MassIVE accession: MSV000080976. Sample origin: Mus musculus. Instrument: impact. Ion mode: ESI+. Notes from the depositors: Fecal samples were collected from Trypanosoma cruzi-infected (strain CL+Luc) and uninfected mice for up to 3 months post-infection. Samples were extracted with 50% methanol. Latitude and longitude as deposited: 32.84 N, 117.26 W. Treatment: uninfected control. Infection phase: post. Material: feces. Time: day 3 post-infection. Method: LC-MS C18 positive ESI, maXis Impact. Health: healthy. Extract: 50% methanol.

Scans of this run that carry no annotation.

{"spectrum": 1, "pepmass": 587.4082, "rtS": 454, "msms": {"279.2346": 100, "419.2258": 58, "117.0954": 51, "477.2700": 43, "535.3091": 37, "103.0436": 33, "361.1844": 30, "175.1359": 30, "303.1469": 22, "584.3552": 21, "261.2203": 16, "297.2479": 16, "147.0696": 16, "585.3693": 15, "119.0894": 15, "233.1796": 14, "115.0804": 12, "280.2353": 12}}

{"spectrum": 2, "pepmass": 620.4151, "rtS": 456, "msms": {"540.0069": 100, "475.9991": 41, "558.0167": 40, "477.9917": 35, "165.0944": 33, "117.0949": 26, "175.1359": 21, "393.9693": 20, "591.8926": 18, "87.0490": 16, "541.0079": 15, "233.1798": 14, "415.9721": 14, "413.9788": 13, "591.3904": 13, "103.0428": 13, "455.9964": 12, "617.4189": 12}}

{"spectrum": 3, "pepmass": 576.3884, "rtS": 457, "msms": {"235.2100": 100, "117.0949": 95, "175.1368": 82, "547.3692": 79, "253.2187": 72, "217.2012": 67, "87.0493": 61, "157.1259": 60, "433.2419": 59, "108.0903": 50, "375.2003": 49, "276.0678": 48, "99.0845": 45, "233.1792": 42, "103.0432": 40, "153.1313": 31, "574.3470": 30, "491.2891": 28}}

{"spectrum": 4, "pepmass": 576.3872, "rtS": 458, "msms": {"547.3599": 100, "253.2169": 76, "276.0673": 75, "103.0426": 65, "87.0492": 60, "491.2813": 56, "217.1976": 51, "117.0946": 47, "547.8701": 40, "235.2073": 37, "433.2435": 36, "574.3575": 34, "99.0847": 29, "573.3844": 28, "135.1212": 28, "125.0992": 27, "157.1227": 27, "175.1359": 27}}

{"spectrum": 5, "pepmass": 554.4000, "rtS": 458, "msms": {"117.0953": 100, "157.1275": 45, "411.3585": 40, "145.0905": 40, "175.1370": 35, "313.2757": 32, "103.0431": 25, "99.0855": 21, "525.8570": 21, "499.2908": 20, "314.2779": 19, "123.1219": 19, "87.0492": 18, "525.3579": 18, "518.3505": 16, "525.3322": 15, "505.3072": 15, "115.0781": 15}}

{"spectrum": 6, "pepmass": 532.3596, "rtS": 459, "msms": {"496.3311": 100, "496.8381": 40, "117.0969": 24, "131.0754": 22, "497.3455": 21, "529.3532": 20, "530.3532": 17, "119.0922": 16, "165.0930": 13, "175.1399": 13, "87.0491": 13, "157.1266": 12, "250.1572": 11}}

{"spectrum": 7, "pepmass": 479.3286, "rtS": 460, "msms": {"395.2589": 100, "327.1956": 36, "165.0963": 32, "396.2624": 30, "187.0404": 16, "461.3043": 13, "328.2018": 10, "191.1104": 7, "166.0971": 6, "326.1913": 6, "205.1230": 5, "133.1059": 5, "315.2271": 5, "397.2640": 5, "135.1202": 4, "189.0904": 4, "121.1054": 4, "159.1207": 4}}

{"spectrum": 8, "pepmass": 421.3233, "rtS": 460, "msms": {"165.0944": 100, "205.1261": 20, "166.0982": 10, "201.1662": 9, "121.1061": 9, "177.0964": 8, "179.1115": 8, "135.1223": 7, "145.1048": 7, "109.1055": 7, "119.0899": 6, "107.0902": 6, "175.1526": 6, "95.0911": 6, "173.1355": 6, "206.1284": 6, "159.1210": 6, "191.1098": 5}}

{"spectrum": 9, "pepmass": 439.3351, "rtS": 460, "msms": {"165.0948": 100, "205.1245": 28, "147.1209": 23, "135.1200": 18, "203.1827": 17, "177.0943": 17, "109.1058": 15, "133.1047": 14, "121.1058": 13, "123.1205": 12, "107.0893": 12, "166.0982": 12, "161.1361": 12, "175.1511": 11, "231.1411": 10, "105.0755": 10, "93.0740": 10, "145.1055": 10}}

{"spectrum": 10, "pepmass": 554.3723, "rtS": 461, "msms": {"525.8586": 100, "525.3530": 97, "145.0885": 62, "133.0886": 48, "313.2870": 46, "121.1054": 45, "157.1273": 42, "87.0484": 41, "117.0962": 39, "371.2381": 36, "89.0648": 31, "389.2156": 30, "519.3108": 29, "165.0936": 29, "175.1350": 26, "313.2002": 26, "118.0923": 26, "167.1092": 26}}

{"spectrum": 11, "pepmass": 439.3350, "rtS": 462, "msms": {"165.0948": 100, "203.1834": 29, "147.1208": 29, "135.1201": 24, "205.1257": 21, "133.1049": 21, "121.1052": 20, "161.1363": 18, "107.0887": 17, "145.1073": 15, "81.0752": 15, "151.0785": 14, "166.0983": 14, "119.0892": 14, "105.0750": 14, "177.0943": 13, "123.1217": 13, "109.1051": 12}}

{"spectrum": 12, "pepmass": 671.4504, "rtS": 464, "msms": {"117.0956": 100, "175.1361": 90, "103.0425": 50, "642.4257": 34, "87.0503": 30, "157.1248": 28, "279.2308": 28, "108.0913": 23, "635.9210": 21, "89.0634": 21, "337.2388": 20, "391.1924": 20, "233.1764": 20, "99.0846": 19, "133.0911": 16, "131.0742": 16, "115.0782": 16, "177.1144": 16}}

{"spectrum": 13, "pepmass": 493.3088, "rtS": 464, "msms": {"491.3711": 100, "491.3236": 99}}

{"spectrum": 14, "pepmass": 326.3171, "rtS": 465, "msms": {"308.2973": 100, "309.2824": 57, "95.0903": 30, "135.1210": 30, "121.1058": 29, "83.0902": 22, "109.1062": 15, "69.0761": 14, "149.1347": 14, "81.0743": 14, "107.0889": 14, "97.1048": 12, "310.2868": 12, "93.0753": 10, "79.0598": 10, "97.0697": 9, "123.1237": 8, "247.2444": 8}}

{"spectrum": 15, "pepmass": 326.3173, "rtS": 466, "msms": {"308.2978": 100, "309.2820": 51, "95.0900": 34, "135.1207": 33, "121.1048": 30, "97.1056": 25, "83.0897": 25, "107.0906": 21, "93.0748": 20, "69.0753": 18, "62.0664": 18, "109.1050": 14, "81.0742": 13, "149.1352": 13, "310.2848": 13, "79.0592": 11, "67.0596": 8, "247.2442": 8}}

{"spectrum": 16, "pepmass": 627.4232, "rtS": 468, "msms": {"175.1371": 100, "117.0952": 84, "598.3978": 80, "87.0487": 78, "157.1262": 50, "103.0441": 41, "108.0916": 40, "361.1816": 38, "593.3523": 35, "598.9044": 35, "624.0392": 34, "419.2274": 34, "313.2016": 34, "535.3085": 30, "477.2612": 27, "233.1801": 27, "389.2571": 26, "447.2995": 24}}

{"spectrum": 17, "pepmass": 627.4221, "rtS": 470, "msms": {"175.1365": 100, "117.0941": 78, "361.1830": 67, "624.0381": 62, "598.9036": 52, "598.3965": 52, "103.0431": 51, "87.0485": 48, "157.1253": 47, "477.2674": 46, "331.2227": 42, "279.2327": 39, "599.4057": 38, "99.0859": 38, "593.3500": 32, "419.2326": 31, "625.3878": 30, "131.0737": 29}}

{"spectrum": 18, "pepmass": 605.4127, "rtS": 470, "msms": {"165.0945": 100, "117.0951": 44, "576.3875": 39, "157.1249": 37, "576.8875": 30, "103.0437": 28, "175.1358": 28, "233.1785": 25, "87.0478": 23, "433.2422": 21, "108.0897": 17, "115.0811": 17, "99.0860": 16, "603.3727": 15, "375.2060": 15, "603.4256": 14, "166.0949": 12, "577.3942": 12}}

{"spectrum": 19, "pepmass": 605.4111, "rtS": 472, "msms": {"165.0966": 100, "175.1344": 92, "117.0951": 82, "603.4041": 66, "99.0842": 62, "81.0775": 38, "279.2332": 37, "576.8779": 37, "103.0436": 34, "547.6981": 34, "157.1242": 33, "603.3304": 31, "132.1044": 30, "317.1609": 30, "87.0486": 28, "277.2192": 28, "433.2472": 26, "549.3312": 26}}

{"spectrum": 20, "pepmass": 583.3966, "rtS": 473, "msms": {"117.0947": 100, "554.3748": 88, "554.8738": 62, "157.1249": 50, "175.1360": 43, "101.1013": 37, "161.1396": 35, "447.2571": 34, "555.3809": 31, "87.0483": 29, "339.2886": 28, "581.4118": 26, "563.3435": 26, "108.0888": 25, "389.2137": 24, "389.2605": 23, "145.0938": 23, "477.3115": 23}}

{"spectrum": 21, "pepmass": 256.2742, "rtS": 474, "msms": {"102.0964": 100, "88.0802": 76, "116.1089": 29, "71.0884": 22}}

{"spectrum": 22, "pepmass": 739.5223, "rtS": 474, "msms": {"263.1419": 100, "459.3600": 91, "86.1013": 79, "737.4861": 65, "120.0850": 62, "116.0742": 49, "737.9899": 41, "460.3627": 33, "233.1683": 20, "346.2759": 19, "364.2885": 18, "477.3709": 17, "264.1444": 17, "261.1638": 14, "117.0950": 9, "624.4400": 7, "87.1036": 6, "234.1718": 6}}

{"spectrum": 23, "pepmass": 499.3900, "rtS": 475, "msms": {"497.3608": 100, "497.3249": 52, "496.3116": 26, "106.0688": 18, "347.2604": 16, "469.3586": 15, "278.1896": 14}}

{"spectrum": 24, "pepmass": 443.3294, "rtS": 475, "msms": {"151.0789": 100, "191.1104": 46, "205.1260": 28, "165.0954": 17, "152.0826": 10, "109.1056": 8, "192.1133": 6, "177.0912": 6, "95.0905": 6, "121.1039": 6, "161.1356": 5, "135.1196": 5, "189.0959": 5, "105.0749": 4, "149.1005": 4, "237.1861": 4, "203.1108": 4, "123.0818": 4}}

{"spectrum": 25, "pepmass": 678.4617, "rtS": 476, "msms": {"117.0952": 100, "175.1362": 90, "108.0903": 78, "87.0489": 54, "157.1255": 38, "233.1792": 33, "675.4240": 29, "99.0856": 29, "642.4279": 29, "676.4457": 27, "103.0443": 25, "131.0727": 22, "649.9455": 22, "115.0782": 22, "137.1108": 22, "637.3748": 19, "649.4368": 18, "176.1418": 17}}

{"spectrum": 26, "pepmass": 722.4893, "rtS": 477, "msms": {"117.0951": 100, "175.1361": 82, "133.0897": 39, "233.1761": 39, "103.0433": 35, "157.1258": 28, "693.4534": 28, "87.0503": 27, "186.1260": 26, "609.3405": 25, "389.2501": 24, "377.1807": 23, "693.9653": 20, "331.2153": 20, "157.1059": 19, "645.4677": 19, "137.1101": 19, "99.0841": 18}}

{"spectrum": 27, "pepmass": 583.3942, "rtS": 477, "msms": {"145.0910": 100, "339.2880": 78, "554.8712": 36, "448.2672": 33, "117.0950": 33, "161.1391": 28, "554.3669": 28, "581.4201": 27}}

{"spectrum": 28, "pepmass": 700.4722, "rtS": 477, "msms": {"117.0954": 100, "175.1367": 98, "671.4467": 56, "87.0483": 48, "233.1766": 43, "157.1273": 41, "108.0895": 41, "157.1062": 35, "671.9508": 33, "389.2542": 30, "449.2383": 28, "333.1546": 27, "103.0415": 26, "681.4044": 24, "447.2867": 24, "133.0900": 23, "99.0829": 22, "507.2759": 22}}

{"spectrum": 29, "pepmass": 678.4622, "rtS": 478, "msms": {"117.0947": 100, "175.1361": 96, "108.0895": 51, "103.0442": 50, "99.0851": 49, "649.4312": 44, "233.1770": 39, "157.1269": 38, "87.0477": 33, "347.1720": 32, "137.1128": 25, "675.4376": 22, "649.9376": 22, "405.2159": 20, "676.4824": 20, "642.9227": 19, "579.3354": 18, "115.0778": 18}}

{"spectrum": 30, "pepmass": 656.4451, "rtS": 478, "msms": {"175.1372": 100, "117.0947": 94, "87.0482": 76, "108.0904": 69, "157.1255": 53, "233.1796": 52, "115.0780": 51, "137.1116": 46, "99.0844": 41, "627.4200": 37, "103.0447": 27, "596.4001": 25, "651.3909": 24, "628.4326": 23, "627.9282": 22, "101.1001": 22, "303.1404": 22, "419.2235": 21}}

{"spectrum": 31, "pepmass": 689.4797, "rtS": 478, "msms": {"117.0952": 100, "175.1359": 90, "681.4064": 69, "507.2772": 61, "391.1981": 56, "686.9222": 53, "565.3203": 53, "624.3668": 52, "686.4318": 51, "449.2362": 50, "99.0841": 44, "157.1258": 43, "133.0905": 41, "333.1526": 38, "623.3573": 37, "687.4285": 36, "103.0423": 34, "87.0492": 32}}

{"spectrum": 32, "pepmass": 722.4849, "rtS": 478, "msms": {"117.0952": 100, "175.1338": 81, "157.1263": 80, "233.1782": 76, "131.0739": 59, "157.1074": 59, "133.0891": 57, "349.1873": 47, "87.0494": 44, "115.0790": 43, "693.4644": 43, "108.0893": 41, "447.2935": 38, "720.4423": 38, "186.1280": 36, "99.0839": 34, "313.2022": 31, "331.2050": 30}}

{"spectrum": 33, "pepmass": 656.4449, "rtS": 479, "msms": {"117.0948": 100, "175.1367": 89, "87.0487": 71, "157.1251": 67, "627.4225": 50, "103.0430": 45, "108.0911": 45, "419.2265": 40, "233.1781": 36, "627.9201": 33, "361.1857": 33, "477.2668": 31, "593.3529": 28, "115.0791": 28, "99.0846": 27, "137.1110": 24, "535.3087": 21, "651.3901": 21}}

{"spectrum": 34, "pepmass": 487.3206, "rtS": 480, "msms": {"197.0844": 100, "198.0883": 13, "231.1060": 12, "237.1145": 8, "181.0885": 8, "219.1045": 7, "123.1199": 7, "195.1031": 6, "235.0998": 6, "95.0899": 6, "169.0898": 5, "135.1205": 5, "109.1060": 5, "151.1139": 5, "205.0888": 5, "245.1201": 4, "121.1049": 4, "191.0735": 4}}

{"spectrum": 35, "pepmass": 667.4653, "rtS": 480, "msms": {"665.4957": 100, "117.0951": 46, "664.4067": 29, "103.0426": 26, "521.2909": 26, "637.3735": 23, "665.4160": 22, "175.1366": 21, "579.3363": 21, "405.2074": 19, "463.2516": 19, "664.9075": 15, "638.3783": 14, "347.1684": 14, "233.1783": 13, "99.0848": 13, "115.0798": 13, "87.0502": 13}}

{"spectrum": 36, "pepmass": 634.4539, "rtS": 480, "msms": {"117.0942": 100, "175.1364": 76, "87.0491": 75, "157.1273": 63, "108.0899": 62, "115.0789": 47, "233.1769": 46, "99.0852": 43, "605.4135": 39, "605.9122": 31, "103.0440": 30, "632.4486": 29, "166.1311": 27, "337.2372": 23, "433.2435": 23, "137.1104": 23, "491.2857": 19, "631.4111": 19}}

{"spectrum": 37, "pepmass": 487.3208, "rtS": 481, "msms": {"197.0843": 100, "231.1033": 17, "484.3801": 16, "485.3921": 14, "263.1299": 11, "237.1154": 10, "95.0904": 10, "154.0663": 9, "151.0775": 8, "198.0884": 8, "119.0894": 8, "109.1061": 8, "81.0779": 7, "135.1201": 7, "181.0908": 7, "147.1220": 7, "107.0911": 6, "221.0775": 6}}

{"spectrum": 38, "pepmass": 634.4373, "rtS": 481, "msms": {"117.0948": 100, "175.1375": 88, "108.0899": 85, "115.0798": 53, "605.4062": 44, "157.1260": 44, "99.0841": 41, "87.0503": 39, "233.1783": 38, "137.1127": 35, "433.2469": 31, "103.0436": 27, "631.4243": 26, "607.3671": 26, "549.3224": 24, "291.2177": 22, "331.2095": 21, "179.1003": 20}}

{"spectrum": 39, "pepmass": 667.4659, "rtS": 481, "msms": {"117.0947": 100, "175.1366": 61, "665.5023": 60, "131.0762": 46, "664.4114": 40, "405.2098": 39, "634.4183": 33, "637.3776": 33, "664.4821": 32, "521.2926": 28, "463.2537": 27, "108.0907": 25, "347.1720": 23, "634.9194": 23, "579.3356": 23, "389.2537": 22, "665.4210": 22, "663.9208": 19}}

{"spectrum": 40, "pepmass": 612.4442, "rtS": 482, "msms": {"117.0962": 100, "175.1372": 89, "87.0488": 80, "115.0807": 66, "108.0886": 64, "157.1269": 53, "137.1107": 52, "99.0858": 47, "609.3419": 47, "103.0439": 37, "131.0751": 37, "233.1795": 37, "552.3697": 36, "576.3949": 34, "610.3336": 24, "609.6909": 21, "161.0825": 19, "95.0916": 18}}

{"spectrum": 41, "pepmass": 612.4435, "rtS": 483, "msms": {"157.1277": 100, "108.0909": 89, "175.1339": 77, "117.0951": 69, "87.0479": 66, "99.0825": 66, "583.3929": 56, "115.0800": 56, "610.3458": 51, "233.1772": 45, "609.3331": 42, "584.3976": 42, "166.1298": 37, "552.3611": 29, "123.1217": 28, "79.0706": 27, "255.1601": 25, "147.1200": 24}}

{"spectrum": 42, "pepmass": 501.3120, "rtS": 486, "msms": {"499.3451": 100, "499.3761": 92, "499.2805": 16, "194.1306": 11, "222.0639": 10, "498.3234": 8}}

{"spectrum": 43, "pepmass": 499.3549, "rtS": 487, "msms": {"497.3628": 100, "481.3298": 75, "497.3305": 60, "497.2806": 42, "482.3347": 33, "321.2764": 22, "483.3465": 21}}

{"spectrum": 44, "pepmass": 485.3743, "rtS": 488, "msms": {"321.2795": 100, "483.3804": 34, "483.3522": 25, "322.2822": 14, "482.3675": 8, "114.0589": 3, "187.0721": 3}}

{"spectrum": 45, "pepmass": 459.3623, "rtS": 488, "msms": {"165.0945": 100, "205.1252": 17, "166.0983": 17, "149.1008": 12, "191.1097": 12, "177.0948": 12, "163.1147": 8, "203.1100": 7, "413.3444": 6, "457.3495": 6, "441.3374": 5, "175.1150": 5, "121.1035": 5, "444.3641": 4, "219.1397": 4, "95.0882": 4, "137.0998": 4, "164.0872": 4}}

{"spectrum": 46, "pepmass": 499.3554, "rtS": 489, "msms": {"497.3589": 100, "497.2842": 80, "481.3301": 58, "482.3340": 29, "441.2183": 26, "276.1708": 16, "496.3385": 14, "163.0748": 13, "87.0481": 12, "483.3406": 12}}

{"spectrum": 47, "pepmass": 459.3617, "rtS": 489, "msms": {"165.0945": 100, "457.3531": 24, "205.1254": 18, "166.0985": 16, "177.0955": 13, "191.1095": 10, "149.0999": 8, "457.2970": 7, "197.0842": 7, "203.1109": 6, "109.1049": 6, "219.1382": 5, "123.1205": 5, "163.1146": 5, "135.1228": 5, "107.0884": 5, "81.0737": 4, "175.1520": 4}}

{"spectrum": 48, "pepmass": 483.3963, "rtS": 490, "msms": {"481.3654": 100, "321.2797": 40, "481.3203": 18, "481.2600": 18, "480.3187": 16, "399.3238": 15, "322.2838": 6, "465.3718": 6, "194.1302": 5, "400.3296": 4, "187.0403": 4, "331.2583": 3, "81.0757": 3}}

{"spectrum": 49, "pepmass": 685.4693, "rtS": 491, "msms": {"117.0953": 100, "175.1368": 73, "108.0899": 63, "157.1252": 57, "87.0491": 53, "99.0852": 48, "103.0435": 34, "233.1765": 31, "115.0788": 31, "137.1106": 28, "419.2282": 25, "656.4433": 25, "447.2951": 24, "361.1901": 23, "186.1278": 21, "477.2657": 21, "683.4930": 19, "79.0697": 19}}

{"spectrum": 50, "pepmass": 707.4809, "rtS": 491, "msms": {"175.1362": 100, "117.0954": 95, "87.0483": 67, "233.1794": 46, "108.0905": 45, "389.2541": 45, "99.0839": 42, "313.2033": 39, "678.4560": 38, "115.0790": 36, "637.3776": 35, "704.4504": 35, "133.0903": 32, "521.2961": 32, "186.1283": 30, "705.4459": 30, "81.0360": 29, "137.1104": 29}}

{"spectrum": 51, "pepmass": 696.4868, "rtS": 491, "msms": {"117.0944": 100, "175.1351": 100, "103.0430": 100, "693.4332": 92, "693.4844": 89, "405.2127": 88, "521.2931": 75, "637.3810": 72, "579.3329": 61, "347.1698": 60, "463.2550": 58, "233.1779": 58, "663.4313": 53, "694.4370": 43, "694.4865": 42, "99.0859": 40, "692.9360": 37, "191.0958": 37}}

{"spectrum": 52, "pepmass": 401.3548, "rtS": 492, "msms": {"109.0691": 100, "97.0695": 60, "383.3336": 32, "123.0847": 19, "299.2405": 17, "149.1364": 10, "147.1208": 9, "365.3239": 9, "135.1210": 9, "271.2091": 8, "109.1057": 8, "133.1053": 8, "159.1208": 8, "384.3377": 7, "177.1310": 7, "95.0902": 7, "161.1359": 7, "175.1523": 7}}

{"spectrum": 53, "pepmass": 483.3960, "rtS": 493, "msms": {"321.2797": 100, "481.3669": 93, "453.3670": 18, "481.3031": 14, "187.0394": 14, "322.2793": 11, "454.3751": 9, "481.2565": 6, "399.3246": 6, "194.1332": 5, "480.3187": 5, "465.3652": 4, "451.3524": 3}}

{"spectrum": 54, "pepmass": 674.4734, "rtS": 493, "msms": {"477.2668": 100, "593.3525": 91, "651.3901": 84, "419.2290": 82, "175.1373": 78, "99.0852": 68, "103.0420": 68, "117.0956": 64, "535.3109": 58, "205.1109": 55, "147.0675": 53, "361.1864": 50, "671.4202": 48, "131.0751": 43, "672.4232": 37, "115.0811": 37, "652.4005": 35, "671.9170": 33}}

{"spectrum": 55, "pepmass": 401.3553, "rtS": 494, "msms": {"109.0690": 100, "97.0694": 69, "383.3337": 23, "123.0847": 18, "299.2392": 14, "147.1207": 9, "121.1051": 9, "95.0904": 9, "110.0725": 8, "149.1365": 8, "135.1206": 8, "177.1318": 8, "107.0900": 8, "133.1057": 8, "109.1052": 7, "159.1207": 7, "161.1361": 7, "365.3234": 7}}

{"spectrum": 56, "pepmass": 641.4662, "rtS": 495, "msms": {"117.0943": 100, "175.1373": 83, "108.0906": 64, "87.0496": 55, "233.1769": 52, "581.7256": 51, "581.3845": 51, "157.1272": 45, "612.4178": 38, "99.0851": 37, "137.1109": 30, "613.4239": 30, "133.0878": 27, "115.0802": 24, "582.0710": 23, "542.2637": 22, "95.0896": 21, "639.4042": 21}}

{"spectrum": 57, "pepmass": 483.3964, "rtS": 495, "msms": {"481.3665": 100, "321.2805": 12, "481.2990": 7, "480.3176": 5}}

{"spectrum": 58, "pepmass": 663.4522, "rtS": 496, "msms": {"661.4549": 100, "117.0949": 90, "660.4190": 72, "175.1369": 57, "660.0909": 55, "660.7595": 55, "661.1058": 48, "233.1772": 33, "131.0732": 31, "447.2981": 31, "133.0876": 30, "463.2892": 29, "87.0511": 28, "313.2050": 27, "637.4180": 27, "108.0919": 25, "89.0640": 24, "433.2426": 24}}

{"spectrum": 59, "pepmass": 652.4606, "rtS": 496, "msms": {"117.0952": 100, "650.4096": 88, "175.1356": 66, "649.4359": 56, "491.2789": 56, "433.2484": 55, "650.0776": 53, "607.3754": 53, "375.2010": 52, "161.0883": 38, "103.0429": 36, "157.1265": 36, "549.3322": 35, "87.0479": 35, "133.0901": 30, "650.7405": 30, "99.0840": 28, "608.3739": 27}}

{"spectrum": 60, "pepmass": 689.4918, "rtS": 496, "msms": {"685.9471": 100, "686.4487": 73, "686.9499": 26, "117.0952": 21, "131.0736": 17, "656.4374": 13, "656.9503": 10, "687.4531": 9, "685.4321": 7, "175.1373": 7, "233.1778": 7, "157.1290": 7, "630.0796": 7, "634.7476": 6, "87.0503": 6, "507.3157": 6, "623.4029": 6, "99.0858": 5}}

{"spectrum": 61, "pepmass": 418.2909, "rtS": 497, "msms": {"106.0693": 100, "384.2918": 95, "385.2990": 23, "109.0690": 19, "97.0690": 11, "118.0679": 9, "366.2792": 9, "107.0729": 9, "95.0910": 8, "147.1210": 7, "109.1043": 6, "132.0858": 5, "135.1204": 5, "161.1383": 5, "130.0713": 4, "120.0844": 4, "97.1056": 4, "121.1055": 4}}

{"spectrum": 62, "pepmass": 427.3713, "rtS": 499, "msms": {"165.0946": 100, "205.1257": 17, "191.1086": 13, "149.1005": 11, "177.0962": 10, "163.1155": 10, "166.0979": 9, "203.1104": 7, "219.1397": 5, "175.1146": 4, "137.1007": 4, "203.1449": 3, "161.1003": 3}}

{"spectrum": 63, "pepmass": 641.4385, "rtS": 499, "msms": {"612.4177": 100, "117.0958": 63, "582.2490": 60, "612.9146": 50, "447.2560": 45, "117.0584": 38, "175.1395": 36, "613.4229": 34, "505.3035": 29, "133.0908": 25, "389.2192": 24, "638.3168": 24, "485.3547": 23, "389.2531": 23, "639.4108": 23, "583.2443": 21, "337.0333": 21, "505.3398": 19}}

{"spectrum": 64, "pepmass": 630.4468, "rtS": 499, "msms": {"389.2166": 100, "505.3008": 87, "621.3859": 76, "563.3370": 64, "447.2593": 62, "117.0948": 60, "627.4581": 52, "117.0599": 50, "157.1287": 49, "175.1033": 44, "175.1365": 43, "313.1621": 40, "628.4593": 38, "564.3433": 38, "99.0848": 35, "115.0788": 34, "622.3862": 33, "630.4432": 31}}

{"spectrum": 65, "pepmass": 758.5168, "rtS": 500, "msms": {"117.0950": 100, "175.1370": 86, "157.1248": 53, "233.1786": 52, "108.0902": 39, "137.1104": 32, "186.1276": 29, "389.2539": 26, "739.4442": 25, "87.0487": 23, "99.0859": 22, "507.2789": 22, "166.1300": 21, "391.1975": 20, "115.0786": 20, "729.4920": 20, "623.3688": 18, "485.3638": 18}}

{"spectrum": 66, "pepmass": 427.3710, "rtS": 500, "msms": {"165.0949": 100, "205.1261": 16, "177.0947": 14, "191.1101": 14, "149.1000": 14, "166.0991": 11, "163.1160": 7, "203.1092": 7, "137.0999": 7, "219.1419": 5, "231.1406": 4, "175.1143": 4, "135.0846": 4, "187.1163": 3, "189.1298": 3, "95.0904": 3}}

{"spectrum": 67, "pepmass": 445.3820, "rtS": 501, "msms": {"165.0951": 100, "205.1254": 25, "149.0997": 17, "203.1108": 12, "191.1099": 12, "427.3586": 11, "231.1415": 11, "177.0960": 11, "163.1152": 10, "166.1006": 9, "233.1574": 5, "175.1167": 5, "189.0939": 5, "137.0989": 5, "217.1286": 5, "135.0843": 5, "428.3591": 5, "219.1382": 5}}

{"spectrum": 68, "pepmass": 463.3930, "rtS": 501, "msms": {"165.0950": 100, "427.3588": 20, "205.1254": 19, "191.1098": 11, "166.0982": 11, "177.0947": 10, "203.1096": 9, "163.1160": 9, "149.1003": 8, "428.3617": 8, "231.1410": 7, "219.1408": 6, "83.0902": 5, "217.1259": 4, "203.1456": 4, "206.1286": 3, "97.1055": 3}}

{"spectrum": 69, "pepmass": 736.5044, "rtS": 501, "msms": {"175.1371": 100, "117.0958": 96, "233.1771": 57, "87.0491": 49, "108.0898": 40, "447.2892": 36, "157.1264": 36, "389.2546": 34, "99.0840": 31, "115.0799": 29, "186.1286": 27, "707.4731": 26, "695.4211": 25, "313.1987": 23, "637.3765": 22, "347.1685": 22, "438.2929": 22, "157.1077": 22}}

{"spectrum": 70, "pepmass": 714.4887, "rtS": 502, "msms": {"87.0494": 100, "117.0947": 87, "108.0893": 85, "175.1366": 84, "157.1259": 72, "115.0792": 52, "685.4607": 47, "99.0853": 45, "137.1108": 41, "233.1785": 37, "361.1860": 32, "651.3895": 28, "103.0434": 27, "447.2942": 25, "685.9581": 25, "709.4373": 25, "306.2853": 23, "186.1272": 22}}

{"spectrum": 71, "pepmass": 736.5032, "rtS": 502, "msms": {"175.1362": 100, "117.0949": 93, "389.2533": 53, "103.0437": 49, "157.1264": 48, "108.0905": 43, "463.2511": 42, "115.0796": 41, "233.1771": 41, "447.2977": 37, "157.1072": 34, "505.3381": 29, "467.3078": 29, "313.1977": 27, "87.0471": 27, "99.0854": 25, "579.3279": 24, "186.1258": 24}}

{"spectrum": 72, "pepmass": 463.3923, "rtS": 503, "msms": {"165.0943": 100, "205.1248": 26, "427.3590": 25, "177.0937": 12, "149.0997": 11, "166.0976": 9, "191.1107": 8, "163.1155": 8, "428.3626": 8, "231.1411": 8, "203.1087": 7, "175.1151": 7, "219.1402": 6, "95.0896": 5, "299.0638": 5, "206.1280": 5, "399.3311": 4, "149.1368": 4}}

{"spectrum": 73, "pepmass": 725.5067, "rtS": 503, "msms": {"117.0949": 100, "723.4667": 85, "175.1369": 82, "723.8047": 71, "722.4574": 56, "108.0901": 48, "405.2108": 42, "637.3777": 42, "99.0850": 42, "695.4222": 38, "463.2522": 37, "87.0495": 37, "115.0797": 35, "579.3345": 34, "233.1788": 34, "103.0431": 33, "722.9666": 33, "157.1245": 30}}

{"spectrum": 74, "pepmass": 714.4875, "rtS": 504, "msms": {"117.0952": 100, "175.1363": 81, "157.1266": 54, "108.0898": 52, "99.0855": 48, "87.0489": 44, "103.0436": 44, "233.1788": 43, "685.9632": 39, "131.0747": 33, "419.2250": 31, "306.2803": 30, "389.2512": 26, "361.1805": 25, "651.3912": 24, "477.2701": 24, "186.1282": 23, "255.1616": 23}}
